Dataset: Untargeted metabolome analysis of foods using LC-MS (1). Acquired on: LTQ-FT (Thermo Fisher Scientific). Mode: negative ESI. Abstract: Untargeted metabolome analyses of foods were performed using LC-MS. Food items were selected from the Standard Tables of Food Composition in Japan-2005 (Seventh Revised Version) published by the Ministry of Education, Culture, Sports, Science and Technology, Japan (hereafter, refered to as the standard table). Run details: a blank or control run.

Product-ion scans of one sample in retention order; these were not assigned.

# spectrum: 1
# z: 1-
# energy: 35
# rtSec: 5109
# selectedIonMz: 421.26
        MZ         RA
=====================
    137.04         77
    152.78        108
    250.98        116
    321.44        188
    325.27       1000
    339.25        190
    353.20        143
    357.40        990
    359.54        111
    374.60        297
    375.27        438
    377.36        294
    378.21        143
    385.29        122
    393.31        144
    402.32        203
    403.35        949
    404.81        141

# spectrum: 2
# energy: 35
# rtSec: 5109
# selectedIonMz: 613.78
        MZ         RA
=====================
    203.76        129
    369.37        315
    412.97        139
    485.35        128
    499.93        178
    531.96        138
    546.22        236
    551.55        207
    566.99        747
    568.40        129
    569.17        213
    583.65        132
    586.67        224
    590.35        138
    591.40        145
    595.38       1000
    596.29        588
    598.24        144

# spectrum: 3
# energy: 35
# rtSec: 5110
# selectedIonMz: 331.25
        MZ         RA
=====================
    179.32         31
    181.17         85
    199.17         30
    213.10         74
    217.97         30
    228.05         34
    244.94         27
    251.22         45
    253.25         32
    257.46         35
    259.23         25
    283.20         38
    285.30         84
    287.24        184
    297.00        163
    311.03         28
    313.32       1000
    315.10         67

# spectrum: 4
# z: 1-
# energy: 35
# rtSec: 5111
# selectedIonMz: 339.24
        MZ         RA
=====================
    170.08         24
    183.06        260
    243.12         21
    271.01         21
    311.49         23
    321.29       1000
    322.79         32
    323.41        162

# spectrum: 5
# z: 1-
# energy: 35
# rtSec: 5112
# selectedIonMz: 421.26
        MZ         RA
=====================
    153.06         46
    179.36        117
    232.90         46
    243.00         75
    279.26         56
    283.16         63
    314.93         53
    325.38        185
    339.25        149
    357.11        643
    367.00         44
    373.25         42
    373.97         55
    374.72        140
    375.63        127
    377.33         98
    385.17         43
    403.41       1000

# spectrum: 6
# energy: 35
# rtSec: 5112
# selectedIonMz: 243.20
        MZ         RA
=====================
     97.11         79
    129.71         39
    132.93         75
    141.14         42
    169.28         42
    174.91         70
    181.18        135
    182.21         45
    183.11         79
    184.64        113
    197.04        108
    197.89         40
    199.16        520
    225.15       1000
    225.92        833
    227.12        390
    227.77         42
    228.72         74

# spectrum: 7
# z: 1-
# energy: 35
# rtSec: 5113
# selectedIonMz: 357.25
        MZ         RA
=====================
    187.09         29
    214.38         28
    215.23         49
    229.29         23
    260.32         23
    269.26         23
    272.40         27
    285.10         48
    295.39         24
    300.10         25
    315.10         57
    316.13         64
    323.32        121
    324.25        227
    339.29        633
    340.29       1000
    341.26         94
    342.29        138

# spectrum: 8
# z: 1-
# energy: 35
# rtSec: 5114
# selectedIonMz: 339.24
        MZ         RA
=====================
    183.04        262
    184.11         45
    197.09         35
    295.22         47
    321.26       1000
    322.20         22
    323.32        272
    339.56         59

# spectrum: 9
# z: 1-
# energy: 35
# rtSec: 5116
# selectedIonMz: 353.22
        MZ         RA
=====================
    182.84         24
    244.28         26
    259.23        204
    283.37         27
    317.16         37
    325.26         20
    335.24       1000
    337.31        179

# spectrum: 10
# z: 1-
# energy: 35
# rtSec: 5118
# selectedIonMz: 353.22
        MZ         RA
=====================
    259.34        183
    291.41         23
    309.24         39
    317.36         25
    335.26       1000
    336.57         36
    337.39        228

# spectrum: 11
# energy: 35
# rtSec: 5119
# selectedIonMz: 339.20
        MZ         RA
=====================
    182.93        163
    184.00         24
    275.26         22
    295.34         28
    321.25       1000
    323.35        191

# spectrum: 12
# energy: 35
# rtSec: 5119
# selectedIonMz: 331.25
        MZ         RA
=====================
    146.99         31
    173.08         33
    235.08         55
    239.34         33
    251.28        171
    253.15         47
    255.29         71
    269.28         31
    271.36         84
    272.03         23
    277.42         22
    285.13         65
    286.13         21
    287.17         23
    295.30         29
    298.95         55
    311.09         33
    313.27       1000

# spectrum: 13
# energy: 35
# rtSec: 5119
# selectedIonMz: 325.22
        MZ         RA
=====================
    145.19         24
    170.07         23
    183.04        624
    184.04        123
    196.98         35
    198.05         36
    225.01         25
    261.32         60
    263.34         71
    281.31        333
    307.31       1000
    325.42        130

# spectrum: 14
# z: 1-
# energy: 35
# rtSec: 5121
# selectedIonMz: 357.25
        MZ         RA
=====================
    185.13         21
    229.29         24
    243.27         24
    271.37         29
    285.23         40
    297.29         27
    313.31         38
    323.36        169
    339.32       1000
    341.29        150

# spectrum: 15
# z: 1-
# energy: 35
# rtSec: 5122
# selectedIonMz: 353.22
        MZ         RA
=====================
    223.12         30
    259.20        206
    309.19         31
    335.36       1000
    337.23        233
    338.26         24

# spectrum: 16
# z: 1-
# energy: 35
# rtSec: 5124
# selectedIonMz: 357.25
        MZ         RA
=====================
    199.17         21
    215.23         24
    241.18         28
    243.13         34
    269.31         21
    271.24         34
    285.33         34
    297.24         40
    299.18         25
    315.34         23
    323.37        103
    339.28       1000
    340.80         49
    341.41         86

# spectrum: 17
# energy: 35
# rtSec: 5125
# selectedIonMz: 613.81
        MZ         RA
=====================
    224.21        132
    309.24        395
    313.39        166
    371.19        337
    454.31        316
    477.88        181
    524.32        194
    528.92        123
    540.21        157
    567.49       1000
    569.43        120
    572.29        169
    577.77        391
    579.25        111
    584.84        156
    591.44        234
    595.08        764
    596.07        547

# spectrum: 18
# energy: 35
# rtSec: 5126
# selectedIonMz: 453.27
        MZ         RA
=====================
    224.84         29
    407.36       1000
    409.26         34
    435.22         78

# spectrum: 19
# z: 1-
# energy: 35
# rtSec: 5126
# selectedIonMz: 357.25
        MZ         RA
=====================
    314.54         32
    315.67         21
    340.28         77
    341.41       1000
    342.38         22
    343.33         95

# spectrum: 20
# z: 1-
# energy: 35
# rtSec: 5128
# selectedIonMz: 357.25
        MZ         RA
=====================
    215.26         35
    243.28         32
    245.14         23
    257.26         26
    271.15         23
    285.27         43
    299.21         36
    313.22         41
    323.30        155
    339.26       1000
    341.23        144

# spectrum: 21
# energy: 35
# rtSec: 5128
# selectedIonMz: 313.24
        MZ         RA
=====================
    183.07        155
    185.13         68
    197.12        216
    199.05        124
    251.27        309
    253.31        138
    255.32         27
    267.08         53
    267.69         44
    269.32        190
    270.83         27
    277.23         54
    283.05         34
    285.52         31
    295.34       1000
    297.18         94

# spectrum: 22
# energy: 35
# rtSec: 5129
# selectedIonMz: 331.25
        MZ         RA
=====================
    197.24         26
    235.16         89
    251.21         73
    255.11         56
    268.22         22
    273.16         43
    285.12        113
    289.16         21
    313.20       1000
    317.36         44

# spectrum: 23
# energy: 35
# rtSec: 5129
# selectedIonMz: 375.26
        MZ         RA
=====================
    205.28        108
    229.32         30
    275.38         38
    303.00         34
    315.41         69
    329.12        103
    331.26        232
    339.38        121
    341.09         44
    343.35        222
    346.10         51
    355.69         20
    357.31       1000
    358.18         30
    359.32        160

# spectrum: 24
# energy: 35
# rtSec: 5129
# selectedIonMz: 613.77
        MZ         RA
=====================
    217.35         79
    243.44        207
    269.12         68
    337.97        179
    344.22         79
    365.47         96
    395.56        628
    412.42        264
    442.01        230
    491.51         69
    499.57        101
    523.96         84
    567.16        495
    568.21        438
    595.60        384
    596.48       1000
    597.12        333
    613.86        395

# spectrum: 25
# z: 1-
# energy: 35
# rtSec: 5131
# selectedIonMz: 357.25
        MZ         RA
=====================
    231.07         25
    313.22         22
    341.28       1000
    342.31         46
    343.35         99

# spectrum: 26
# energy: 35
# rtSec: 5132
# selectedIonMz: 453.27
        MZ         RA
=====================
    232.31         29
    256.16         40
    349.18         59
    380.98         32
    385.21         64
    391.47         26
    407.36       1000
    410.35         25
    417.47         54
    434.78         88
    435.55        160

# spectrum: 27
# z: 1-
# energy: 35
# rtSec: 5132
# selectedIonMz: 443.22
        MZ         RA
=====================
    150.97        125
    251.42        214
    277.45        200
    303.27        143
    335.61        152
    337.28        139
    346.80        355
    353.55        831
    363.54        316
    371.25        189
    375.09        698
    382.33        155
    387.45       1000
    389.49        325
    391.46        121
    396.92        605
    407.59        208
    425.35        623

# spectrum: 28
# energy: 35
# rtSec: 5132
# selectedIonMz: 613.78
        MZ         RA
=====================
    319.01         92
    341.32        126
    345.44        114
    365.24        211
    409.88        167
    483.30        164
    498.52        396
    511.39        222
    563.69        103
    567.25        311
    568.20        205
    570.30        162
    575.96        135
    584.13         99
    586.19        142
    595.40       1000
    596.41        369
    613.40        157

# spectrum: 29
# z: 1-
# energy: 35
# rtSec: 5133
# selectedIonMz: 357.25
        MZ         RA
=====================
    185.21         41
    284.69         31
    286.25         90
    297.57         34
    299.54        115
    300.42         76
    314.25         48
    315.22         41
    316.26         40
    322.23         40
    323.37         41
    324.46        124
    331.25         30
    339.33        692
    340.35       1000
    341.25        224
    342.29        166
    343.13         39

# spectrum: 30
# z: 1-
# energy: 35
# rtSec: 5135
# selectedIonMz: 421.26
        MZ         RA
=====================
    183.23        109
    231.28         61
    281.64        141
    325.48        110
    339.16        300
    341.27        105
    357.42        876
    358.41         62
    359.51         86
    374.86        197
    376.99        157
    378.19        124
    383.28         95
    386.04         94
    389.56        133
    401.34         63
    403.24       1000
    404.17        106

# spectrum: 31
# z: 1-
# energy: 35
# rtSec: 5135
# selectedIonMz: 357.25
        MZ         RA
=====================
    315.20         22
    324.26         22
    340.55         99
    341.30       1000
    342.63         43
    343.35         99

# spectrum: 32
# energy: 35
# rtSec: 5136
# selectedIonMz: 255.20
        MZ         RA
=====================
     96.91         29
    125.12         22
    161.32         35
    169.21         30
    170.97         55
    183.25         45
    193.13         37
    195.07         85
    197.25         23
    209.21         71
    211.24        685
    212.10         28
    219.06         29
    225.08         21
    235.21         32
    237.20       1000
    238.09         63
    240.02         39

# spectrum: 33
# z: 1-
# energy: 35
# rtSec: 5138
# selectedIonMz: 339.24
        MZ         RA
=====================
    183.05        302
    183.98         51
    196.94         52
    295.20         77
    321.29       1000
    322.11         23
    323.37        215
    339.26         53

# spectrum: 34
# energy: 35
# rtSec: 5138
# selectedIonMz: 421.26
        MZ         RA
=====================
    135.18         49
    149.98         47
    222.99         29
    235.09         53
    263.35         63
    307.12         68
    325.51        251
    339.36        250
    341.37        123
    353.44         35
    357.40        300
    359.52         60
    374.98         33
    377.51         52
    393.95         54
    401.10         31
    403.33       1000
    404.35         89

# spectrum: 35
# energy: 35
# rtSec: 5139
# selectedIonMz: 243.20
        MZ         RA
=====================
     70.88         38
    101.16         24
    153.02         32
    155.03         41
    170.13         26
    181.31         73
    182.22         30
    195.17         29
    197.34        213
    199.18        141
    201.14         38
    207.41         58
    209.07         51
    211.83         86
    225.07       1000
    225.83        371
    227.24        393
    228.01         73

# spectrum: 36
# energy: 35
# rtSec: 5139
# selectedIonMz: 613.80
        MZ         RA
=====================
    325.40        452
    359.42        297
    430.07        160
    440.25        252
    479.63        203
    496.29        649
    519.84        222
    553.33        189
    567.20       1000
    568.53        438
    569.70        637
    576.41        192
    578.20        284
    595.32        641
    596.18        170
    597.67        336
    599.37        242
    604.64        497

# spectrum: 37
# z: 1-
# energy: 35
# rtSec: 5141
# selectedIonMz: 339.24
        MZ         RA
=====================
    183.05        226
    184.08         37
    271.34         39
    275.40         30
    295.25         67
    321.28       1000
    323.26        213
    339.26         27

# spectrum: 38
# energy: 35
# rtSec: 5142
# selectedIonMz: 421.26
        MZ         RA
=====================
    143.01         97
    243.09         61
    305.83         54
    311.16         80
    323.16         78
    325.39        319
    339.26        222
    343.45        119
    349.22         64
    357.26        541
    363.21        215
    365.62         71
    366.85         63
    375.04        182
    377.28        184
    385.43        198
    403.31       1000
    404.67        175

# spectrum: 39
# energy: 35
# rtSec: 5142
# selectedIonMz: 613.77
        MZ         RA
=====================
    178.82        365
    343.43        226
    421.51        372
    469.17        209
    471.14        223
    475.18        270
    534.18        731
    541.07        525
    567.14        532
    568.26        219
    569.01        220
    586.27        288
    590.47        239
    594.88       1000
    595.59        693
    596.54        403
    598.20        403
    614.02        441

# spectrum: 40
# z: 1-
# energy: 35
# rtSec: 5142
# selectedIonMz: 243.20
        MZ         RA
=====================
     76.97        218
     92.95         77
     94.75         58
    123.05         48
    157.13         42
    181.18        331
    182.05         79
    197.23        597
    198.41        109
    199.16        433
    202.86         51
    210.94         49
    223.23         42
    225.12       1000
    225.97        662
    227.20        702
    228.27         38
    228.92         90

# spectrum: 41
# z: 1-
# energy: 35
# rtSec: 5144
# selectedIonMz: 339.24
        MZ         RA
=====================
    183.05        249
    184.06         31
    211.27         23
    271.18         26
    295.14         51
    321.25       1000
    322.15         33
    323.36        158
    339.35         25

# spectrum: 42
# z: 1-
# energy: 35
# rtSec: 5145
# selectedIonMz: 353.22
        MZ         RA
=====================
    241.40         27
    259.22        145
    297.41         42
    307.25         21
    309.08        124
    310.30         30
    317.35         47
    325.37         54
    335.21       1000
    336.21         54
    337.34        226

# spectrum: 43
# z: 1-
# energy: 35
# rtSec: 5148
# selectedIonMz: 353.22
        MZ         RA
=====================
    131.00         22
    183.01         39
    259.31        128
    285.02         24
    291.46         36
    309.34         40
    325.07         22
    335.36       1000
    336.37         26
    337.41        224

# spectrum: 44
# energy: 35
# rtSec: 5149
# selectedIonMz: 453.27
        MZ         RA
=====================
    407.32       1000
    409.11         41
    430.63         25
    434.98        126
    435.59         27

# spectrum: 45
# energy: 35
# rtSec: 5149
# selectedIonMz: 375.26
        MZ         RA
=====================
    138.88         24
    161.21         43
    253.35         69
    275.41         39
    286.64         30
    295.34         22
    304.81         21
    307.23         21
    315.24         31
    323.12         27
    329.07         53
    331.03        200
    337.24         25
    339.36        107
    343.33         95
    355.23         68
    357.28       1000
    358.99         74

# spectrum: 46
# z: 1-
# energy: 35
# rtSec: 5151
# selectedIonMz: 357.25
        MZ         RA
=====================
    186.96         27
    215.10         28
    229.12         21
    243.22         21
    257.16         33
    271.30         34
    297.21         30
    299.31         40
    313.15         25
    315.37         21
    323.32        118
    339.28       1000
    341.35        112

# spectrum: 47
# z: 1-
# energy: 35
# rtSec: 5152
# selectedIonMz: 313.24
        MZ         RA
=====================
    183.14         76
    185.00        216
    197.20        169
    199.14        165
    223.20         84
    227.00         32
    245.26         32
    249.30        120
    251.36        299
    253.33        121
    267.39        116
    269.37        202
    281.22         39
    284.18         36
    285.43         46
    293.20         60
    295.17       1000
    297.25         43

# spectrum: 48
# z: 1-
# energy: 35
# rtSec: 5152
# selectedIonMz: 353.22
        MZ         RA
=====================
    241.35         28
    257.26         29
    259.31        141
    281.53         24
    283.28         34
    309.02         30
    325.40         27
    335.32       1000
    336.31         52
    337.33        259

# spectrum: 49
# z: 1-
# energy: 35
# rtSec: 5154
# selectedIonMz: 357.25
        MZ         RA
=====================
    201.07         23
    285.22         33
    297.38         22
    299.22         35
    313.23         36
    321.31         23
    323.30        116
    339.28       1000
    341.25        167

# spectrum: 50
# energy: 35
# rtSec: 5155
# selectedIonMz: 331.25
        MZ         RA
=====================
    129.12         26
    175.97         24
    234.99         44
    237.42         50
    251.34         90
    253.22        116
    267.31         36
    269.31         22
    274.82         48
    283.29         20
    285.40         43
    287.15         47
    290.06         24
    299.06         22
    310.79         26
    312.36         26
    313.25       1000
    315.36         20

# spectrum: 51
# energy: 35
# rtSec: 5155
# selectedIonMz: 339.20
        MZ         RA
=====================
    169.90         23
    182.92        222
    183.87         44
    197.20         22
    198.13         30
    239.07         34
    295.07         45
    311.15         23
    321.33       1000
    323.24        176

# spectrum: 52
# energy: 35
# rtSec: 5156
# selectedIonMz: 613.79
        MZ         RA
=====================
    341.10        302
    354.27        246
    429.42        410
    452.55        165
    495.55        364
    510.29        164
    518.76        313
    533.84        597
    545.21        156
    553.25        431
    567.22       1000
    568.34        662
    569.60        594
    575.15        129
    577.73        267
    595.02        822
    595.82        827
    596.63        724

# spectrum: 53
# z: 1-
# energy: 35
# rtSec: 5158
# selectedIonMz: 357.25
        MZ         RA
=====================
    185.08         21
    215.15         64
    229.30         51
    243.20         39
    257.20         22
    273.24         29
    285.42         20
    287.25         27
    297.20         31
    299.32         46
    313.16         34
    315.24         20
    321.42         37
    323.31         92
    339.26       1000
    341.26        212

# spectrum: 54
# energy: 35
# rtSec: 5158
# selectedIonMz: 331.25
        MZ         RA
=====================
    197.24         26
    251.39         65
    253.15         54
    259.32         30
    268.03         30
    283.40         22
    285.14         50
    287.06         80
    289.15         21
    295.24        109
    297.18         45
    299.10         27
    299.94         52
    313.30       1000
    315.17         64

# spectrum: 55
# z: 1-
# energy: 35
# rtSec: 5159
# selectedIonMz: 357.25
        MZ         RA
=====================
    315.16         33
    340.32         49
    341.33       1000
    342.89         54
    343.52         29

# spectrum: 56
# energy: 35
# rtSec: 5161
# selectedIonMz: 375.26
        MZ         RA
=====================
    129.18         48
    162.95        148
    211.36         74
    239.51         37
    241.29         60
    291.17         64
    295.06         33
    307.42         33
    313.34         40
    329.26        180
    331.17         98
    337.16         35
    339.35        241
    343.28        421
    355.14         54
    356.29         76
    357.37       1000
    359.18        591

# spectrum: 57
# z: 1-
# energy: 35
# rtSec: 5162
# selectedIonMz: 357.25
        MZ         RA
=====================
    341.27       1000
    343.31         90

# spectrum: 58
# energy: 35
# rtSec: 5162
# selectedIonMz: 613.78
        MZ         RA
=====================
    227.10        717
    253.28        434
    325.98        356
    340.19        852
    350.97        346
    356.14        248
    392.21        421
    424.03        262
    443.38        485
    507.15        225
    524.39        300
    567.27       1000
    568.10        556
    569.38        335
    570.15        248
    577.08        287
    595.22        940
    596.15        842

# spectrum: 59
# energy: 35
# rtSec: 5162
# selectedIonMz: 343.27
        MZ         RA
=====================
    144.89         24
    175.14         33
    183.31         23
    193.08         36
    243.58         33
    255.28         25
    257.05         42
    263.18         26
    269.27         36
    281.26         35
    283.27         68
    297.15         47
    299.14        189
    311.23         78
    315.20         30
    325.27       1000
    326.26         67
    327.38        155

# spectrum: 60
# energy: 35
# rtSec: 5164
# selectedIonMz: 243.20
        MZ         RA
=====================
     76.06         26
    119.10         45
    171.14         45
    175.04         68
    181.12        313
    184.95         73
    197.27        164
    199.13        196
    203.00         48
    206.94         23
    211.05         88
    215.19         39
    225.15       1000
    226.03        385
    227.10         81
